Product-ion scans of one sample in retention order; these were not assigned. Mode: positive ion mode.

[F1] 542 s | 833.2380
691.6492	100
692.6542	16
690.6442	14
833.2394	14
184.0729	9
689.6451	8
356.0721	2
355.0736	2

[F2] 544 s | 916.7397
858.6906	100
916.7446	31
184.0728	6
872.7058	2
855.9734	1
881.7539	1
898.7055	1

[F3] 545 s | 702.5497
702.5432	100
339.2901	29
561.5193	13
364.2634	13
313.2741	8
390.2790	5
419.2610	3
462.3063	2
265.2494	2
419.2422	2
684.5420	2
417.3419	2
266.2856	2
311.2542	2
279.2775	1
121.1019	1
392.2878	1
155.0109	1
135.1173	1
184.0726	1
604.5365	1
436.2808	1

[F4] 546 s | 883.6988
872.7094	100
883.6990	26
835.6115	11
184.0727	9
711.6259	5
873.7092	5
689.6395	1

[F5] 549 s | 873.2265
184.0728	100
125.0000	6
185.0754	6
869.9221	5
870.9185	3
608.4622	3
86.0976	3
166.0624	1

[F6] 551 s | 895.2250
835.6165	100
711.6234	79
836.6195	54
712.6258	30
689.6393	28
146.9811	10
690.6459	8
892.8364	4

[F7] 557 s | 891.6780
891.6841	100
856.7455	31
602.5235	9
574.4919	7
576.5087	5
874.7521	5
573.4888	4
590.4553	4
600.5045	3
504.3414	3
604.5378	3
601.5193	3
575.5021	3
578.5215	3
592.4980	2
838.7396	2
707.5077	2
603.5363	2
689.6418	2
599.5096	2
577.5224	2
591.5073	1
872.7061	1
618.5210	1
888.8547	1
750.5532	1
261.2188	1
873.7434	1

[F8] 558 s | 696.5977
661.6110	100
397.3672	53
339.2880	42
679.6216	8
395.3504	2
341.3026	2
423.3856	1

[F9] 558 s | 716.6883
716.6909	100
59.0632	20
601.5214	11
339.2970	6
575.4942	5
699.5103	4
378.2793	3
639.6185	3
661.6453	2
609.2350	2
699.6646	1
575.5384	1
699.5507	1
184.0696	1
601.4756	1
378.2623	1
60.0845	1
81.0733	1

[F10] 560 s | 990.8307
990.8183	100
872.7005	61
873.7096	6
184.0723	3
574.5544	2
894.6995	1
875.7095	1
264.2722	1
930.6626	1
546.5214	1
894.6659	1
572.5357	1

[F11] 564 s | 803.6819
803.6732	100
662.6141	19
413.2671	18
184.0724	5
688.6118	3
688.6436	3
743.6105	2
340.2917	2
59.0613	2
366.3778	1
367.3782	1
745.6039	1
185.0765	1
661.5858	1
339.2811	1
785.6937	1
339.2962	1
743.6337	1
801.0670	1
785.6551	1
661.6420	1
641.6385	1
641.6035	1
785.7111	1

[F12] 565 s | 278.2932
149.0234	100
205.0856	20
158.0141	13
98.9744	6
121.0288	5
243.1118	2
93.0337	2
65.0404	1

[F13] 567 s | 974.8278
873.7080	100
887.7281	68
872.7045	23
184.0723	18
892.6808	13
264.2701	8
886.7412	4
957.5759	4
895.6989	3
874.7290	3
530.5341	3

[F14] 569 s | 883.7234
883.7238	100
872.7088	55
184.0722	6
835.6149	6
824.6074	3
711.6309	3
873.7079	2
601.5134	2
689.6371	1
865.7776	1
88.1134	1
796.6525	1
871.6965	1
880.6822	1

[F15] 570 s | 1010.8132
992.8466	100
592.5646	14
574.5542	10
313.2734	7
264.2670	4
620.5968	3
610.5725	3
551.4980	3
602.5836	2
549.4954	2
564.5319	2
895.7032	2
575.5054	2
401.2924	2
311.2569	2
546.5303	2
549.4724	2
993.8328	2
427.3065	2
577.5209	2
836.6321	1
576.5775	1
562.5526	1
341.3061	1
337.2733	1
547.4747	1
848.7941	1
711.5991	1

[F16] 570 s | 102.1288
102.1278	100
60.0474	77
60.0837	26
58.0677	5
74.0975	3
84.0816	2
57.0735	2
61.0706	2
72.0829	1
61.0659	1

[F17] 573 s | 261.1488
261.1466	100
159.9976	44
98.9742	35
98.9814	35
160.0324	29
159.0296	29
99.9842	14
140.0018	11
141.0048	6

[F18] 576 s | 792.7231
521.4465	100
520.4413	99
549.4779	55
548.4733	49
575.4918	39
519.4373	32
495.4276	31
494.4261	31
493.4185	25
574.4941	24
547.4670	21
775.6763	19
492.4127	15
603.5234	14
577.5089	9
546.4612	7
607.5637	7
734.5751	6
576.5088	6
602.5154	6
491.4048	6
573.4896	5
651.5414	4
551.4966	4
790.1714	3
757.6639	3
184.0723	3

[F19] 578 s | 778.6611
778.6727	100
743.6205	30
507.4353	14
473.3219	7
761.6365	6
575.5055	6
479.4051	5
221.0457	5
547.4594	4
535.4673	3
481.4287	3
505.4319	2
725.6089	2
461.2829	2
605.5385	2
533.4452	2
237.0451	2
519.4269	2
491.3346	2
637.5574	1
389.2974	1
193.0163	1
505.4085	1
646.5677	1
387.2845	1
535.4897	1
607.5542	1
493.4265	1

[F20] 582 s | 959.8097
872.7092	100
901.7443	64
959.8138	53
184.0717	8
900.7392	4
886.7384	1
858.6935	1

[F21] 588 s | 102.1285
60.0474	100
102.1276	82
60.0832	23
58.0683	7
74.0985	5
57.0733	2
61.0681	1
84.0818	1
72.0841	1
53.0081	1

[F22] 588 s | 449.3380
449.3368	100
59.0625	46
368.3266	3
285.2291	3
207.1372	2
431.2939	2
171.1481	1
305.2538	1
287.2368	1
187.1442	1
269.2390	1
283.1989	1

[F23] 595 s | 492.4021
102.1287	100
492.4000	76
404.3914	12
475.2740	8
391.2793	7
475.4514	5
149.0246	3
60.0834	2
457.2708	1

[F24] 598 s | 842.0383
184.0736	100
422.4369	13
423.4366	13
825.7166	11
827.7315	7
577.5048	5
840.0278	5
838.9993	4
661.6255	4

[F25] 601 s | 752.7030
717.6724	100
752.7069	71
453.4296	38
339.2885	27
709.5051	7
735.6883	6
361.2751	3
392.2906	2
611.5317	2

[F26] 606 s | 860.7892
562.4892	100
563.4940	100
843.7310	74
589.5057	74
575.4921	71
588.5043	62
574.4889	53
561.4814	52
601.5063	41
600.5057	27
560.4744	26
587.4996	24
573.4877	19
603.5281	18
184.0730	13
602.5238	13
605.5424	11
675.6245	10
565.5082	9
604.5353	9
577.5074	8
564.5032	8
576.5121	8
858.0105	8
559.4661	7
825.7222	7
599.5051	6
586.4926	5

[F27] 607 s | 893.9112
88.1124	100
825.6937	89
858.6935	59
549.4838	45
828.6770	43
710.6176	37
834.5976	33
876.7266	27
576.3810	22
89.1162	22
621.4846	20
623.5102	20
876.7657	20
835.6035	17
827.6824	16
890.8322	16
834.6351	15

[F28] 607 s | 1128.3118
1128.3098	100
1109.9451	23
355.0684	8
429.0877	8
1110.9551	4
281.0515	3
221.0859	2
503.1060	2
1111.2693	2
633.6317	2
632.6279	2
264.2691	1
295.1066	1
1111.3004	1
341.0171	1
415.0352	1
616.6201	1
207.0290	1
615.6287	1
614.6355	1
614.6050	1
650.6366	1
577.1013	1
563.0790	1
577.1285	1

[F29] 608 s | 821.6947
550.4882	100
548.4734	85
549.4850	85
576.5048	70
547.4702	68
522.4586	60
575.5023	47
521.4553	47
524.4739	38
523.4706	25
578.5203	24
804.7143	18
577.5183	14
604.5371	13
819.1199	8
237.2211	5
603.5328	5
239.2368	3
263.2375	2
313.2734	2
786.7065	2
311.2580	2
238.2244	2
265.2523	2
211.2049	2
219.2110	1
135.1170	1
285.2408	1

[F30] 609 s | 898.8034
601.5165	100
599.5007	78
881.7524	67
576.5052	41
577.5086	39
575.5012	17
627.5247	15
603.5297	11
598.4893	10
626.5203	9
625.5118	9
863.7389	8
600.5065	7
624.5051	5
184.0733	5
895.9062	4
602.5213	4
339.2882	4
263.2359	4
287.2358	3
597.4871	3
288.2400	3
550.4887	3
574.4912	3
551.4916	3
337.2732	2
573.4864	2
203.1790	2

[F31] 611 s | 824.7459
824.7499	100
550.4802	16
551.4877	15
578.5109	10
549.4769	10
552.4962	9
553.5007	8
577.5155	6
579.5123	6
548.4656	5
524.4750	4
526.4842	4
525.4688	3
576.5103	3
580.5245	2
522.4568	2
683.5973	2
575.4818	2
523.4604	2
527.4799	2
525.4910	2
806.6426	2
644.6406	2
526.4691	1
581.5181	1
523.4780	1
806.6758	1
524.4427	1

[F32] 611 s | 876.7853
876.7786	100
577.5062	15
576.5004	14
604.5273	13
578.5120	12
575.4949	10
603.5260	10
605.5330	9
859.7585	7
579.5146	7
602.5158	4
574.4839	4
601.5192	2
691.6530	2
573.4848	1
184.0738	1
841.7457	1
858.7517	1

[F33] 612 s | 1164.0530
1164.0419	100
1058.9280	52
1076.9435	17
632.6305	11
427.3032	3
650.6451	2
1098.9244	2
614.6209	2
88.1132	1
264.2661	1
1160.3424	1
1145.9545	1

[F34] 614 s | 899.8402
882.7587	100
602.5187	96
600.5042	81
601.5156	75
599.5004	63
604.5336	18
864.7507	15
603.5348	10
263.2365	8
628.5364	8
896.9165	8
339.2893	5
574.4894	5
337.2736	5
264.2398	4
576.5044	3
265.2516	3
627.5312	3
261.2206	3
245.2257	3
340.2916	3
881.7565	3
573.4863	3
338.2771	3
319.2625	2
770.6395	2
618.5187	2
784.6609	2

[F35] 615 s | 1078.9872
652.6583	100
634.6476	35
1060.9418	27
650.6423	8
632.6312	5
427.3037	3
284.2939	2
616.6359	2
368.3879	1
633.6363	1

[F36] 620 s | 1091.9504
1091.9552	100
1073.9503	68
647.6542	13
646.6481	5
1074.9263	4
1074.9714	3
264.2694	3
427.3021	2
1004.7937	2
628.6254	1
1074.6882	1
823.7396	1
807.6990	1
629.6464	1
1088.4583	1
632.6266	1
265.2420	1
665.6747	1
891.7513	1
629.6260	1
664.6412	1
575.5829	1
665.6464	1
577.4976	1
645.6262	1
1088.4363	1

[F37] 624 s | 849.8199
576.5040	100
550.4883	75
575.5002	75
578.5184	71
549.4852	60
577.5153	55
552.5041	49
551.5005	37
604.5364	30
832.7451	18
603.5334	14
847.0599	7
263.2367	4
548.4754	4
313.2737	4
239.2362	4
265.2528	4
814.7345	3
237.2210	3
314.2775	2
264.2404	2
547.4718	2
574.6699	2
240.2397	2
266.2563	2
339.2902	1
135.1164	1
245.2260	1

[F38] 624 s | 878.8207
578.5135	100
577.5101	77
579.5187	75
604.5294	50
605.5359	50
606.5430	38
580.5280	33
603.5263	32
576.5061	30
607.5458	25
581.5302	19
861.7679	19
602.5173	12
575.5018	8
843.7573	3
601.5116	3
875.9953	2
874.7905	2
266.2528	2

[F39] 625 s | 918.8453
613.8907	100
614.8958	56
918.8438	35
88.1131	10
612.8854	9
615.8973	4

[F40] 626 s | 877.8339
577.5081	100
578.5126	94
604.5283	73
603.5238	73
576.5040	63
579.5229	61
580.5255	46
602.5201	38
605.5386	32
860.7672	28
606.5417	27
575.5002	17
601.5156	8
874.9880	5
842.7553	5
265.2483	2
264.2400	2
859.7600	2
263.2355	2
266.2554	2
340.2907	2
314.2770	2
339.2859	1
313.2712	1
574.4911	1

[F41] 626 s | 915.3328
915.3305	100
611.8778	60
610.8713	57
612.8839	40
613.8895	17
609.8653	7
614.8924	2
912.4118	2
59.0632	1

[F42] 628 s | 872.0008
184.0726	100
574.4901	10
185.0770	8
687.6285	8
575.5000	6
599.4986	6
573.4794	5
854.7176	5
598.4909	4
855.7390	4
603.5264	4
601.5123	4
600.5037	4

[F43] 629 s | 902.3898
602.5208	100
604.5359	70
601.5176	64
603.5279	54
605.5408	20
884.7771	20
885.7804	13
600.5065	4
866.7664	3
265.2524	3
339.2891	3
628.5358	3
263.2373	3
340.2932	2
599.5014	2
867.7706	2
266.2564	2
576.5062	2
264.2409	1
578.5211	1
630.5532	1
629.5451	1
898.9193	1
577.5159	1
899.9235	1
575.5002	1

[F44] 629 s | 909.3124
605.8428	100
606.8480	87
607.8533	86
608.8613	63
604.8341	63
609.8641	50
627.5332	47
610.8721	44
611.8784	29
905.7593	29
603.5297	20
626.5102	19
891.7894	14
612.8818	10
604.5368	9
905.8604	9
561.5364	9
625.5174	8

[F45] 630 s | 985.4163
985.4073	100
102.1278	22
88.1132	10
103.0886	1
103.1320	1
601.5260	1
898.7049	1
102.0943	1
982.7565	1
60.0813	1

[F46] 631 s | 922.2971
922.3016	100
88.1130	4
616.8918	1
614.9046	1
919.8045	1
184.0756	1
856.7753	1
863.6458	1
918.8677	1
577.5201	1
617.8981	1
863.6674	1
601.5072	1
623.5153	1
634.8767	1
919.3555	1
905.7100	1

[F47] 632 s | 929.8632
912.7998	100
630.5462	99
629.5399	88
604.5309	50
628.5356	39
605.5383	36
603.5262	32
631.5565	31
632.5604	28
602.5156	25
606.5417	24
601.5065	18
184.0727	16
59.0633	14
894.7866	12
926.8540	10
627.5325	10
579.5249	8
600.5023	7
656.5569	6
655.5527	6
578.5191	5

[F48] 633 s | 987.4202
987.4326	100
905.7623	56
900.7377	52
872.7063	23
102.1285	18
88.1138	14
905.7207	12
919.7488	10
929.7638	9
929.7986	9
872.7699	8
829.7599	6
829.7139	6
886.7373	5
184.0722	5
969.9446	3
900.6730	3
116.1424	3
968.9361	3
927.6571	3
603.5159	2
103.0895	2
968.9075	2
886.7701	2
929.7212	1
103.1324	1
114.0670	1
104.0686	1

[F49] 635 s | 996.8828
996.8870	100
88.1132	10
856.7528	4
979.6793	3
138.0936	1

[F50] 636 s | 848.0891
575.5013	100
549.4863	60
576.5060	53
577.5197	34
574.4963	30
550.4930	29
547.4724	24
760.5829	24
184.0745	21
573.4827	17
662.6182	15
548.4694	14
548.4879	12
576.4841	11
602.5042	10
830.7089	7
574.4673	7
603.5198	6
313.2719	6
601.5229	5
574.6935	4
185.0845	4
551.5247	4
551.4862	4
829.7087	4
812.7255	4
663.5952	3
602.5376	3

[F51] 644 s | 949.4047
949.4041	100
644.9353	29
645.9531	13
612.8882	12
613.8881	6
867.6570	5
604.5499	3
603.5323	2
604.5236	2
914.8781	1
577.5123	1
935.7939	1
646.9448	1
643.9411	1
935.8398	1

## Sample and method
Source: Mus musculus
Strain: C57BL/6
Time: 24 weeks of age
Treatment: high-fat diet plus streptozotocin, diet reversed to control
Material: sciatic nerve
Data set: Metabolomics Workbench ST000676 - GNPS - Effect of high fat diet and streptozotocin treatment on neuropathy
